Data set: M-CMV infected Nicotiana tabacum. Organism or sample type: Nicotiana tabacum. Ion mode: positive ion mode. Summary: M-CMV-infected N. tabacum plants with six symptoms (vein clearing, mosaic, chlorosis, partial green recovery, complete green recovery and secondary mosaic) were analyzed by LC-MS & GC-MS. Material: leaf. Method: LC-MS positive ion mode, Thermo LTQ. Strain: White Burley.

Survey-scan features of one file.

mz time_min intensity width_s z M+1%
639.8 0.55 1.6e4 3 - -
524.8 0.55 1.5e4 3 - -
768.3 0.55 1.5e4 2 - -
256.6 0.55 1.4e4 4 - -
649.0 0.55 1.4e4 2 - -
688.0 0.55 1.3e4 5 - -
505.9 0.55 1.3e4 8 - -
947.0 0.55 1.2e4 4 - -
595.6 0.55 1.2e4 4 - -
606.1 0.55 1.2e4 6 - -
487.5 0.55 1.1e4 5 - -
974.3 0.55 9.8e3 4 - -
972.0 0.55 9.5e3 4 - -
486.0 0.55 9.2e3 3 - -
470.6 0.55 8.8e3 3 - -
364.7 0.55 5.3e4 4 - -
193.0 0.55 5.1e4 4 - -
252.8 0.55 4.8e4 7 - -
363.3 0.55 3.9e4 6 - -
142.2 0.55 3.6e4 6 - -
129.2 0.55 3.4e4 5 - -
223.0 0.55 3.2e4 5 - -
427.0 0.55 2.9e4 6 - -
411.2 0.55 2.9e4 3 - -
491.9 0.55 2.8e4 2 1 44
581.7 0.55 2.7e4 2 - -
445.1 0.55 2.6e4 4 - -
510.7 0.55 2.6e4 5 - -
530.1 0.55 2.5e4 3 - -
539.9 0.55 2.4e4 3 - -
416.0 0.55 2.4e4 5 - -
730.4 0.55 2.3e4 2 - -
468.1 0.55 2.3e4 3 - -
188.1 0.55 2.3e4 5 - -
558.1 0.55 2.2e4 5 - -
682.8 0.55 2.2e4 4 - -
684.8 0.55 2.0e4 5 - -
625.6 0.55 2.0e4 5 - -
848.4 0.55 2.0e4 2 - -
810.4 0.55 1.8e4 9 - -
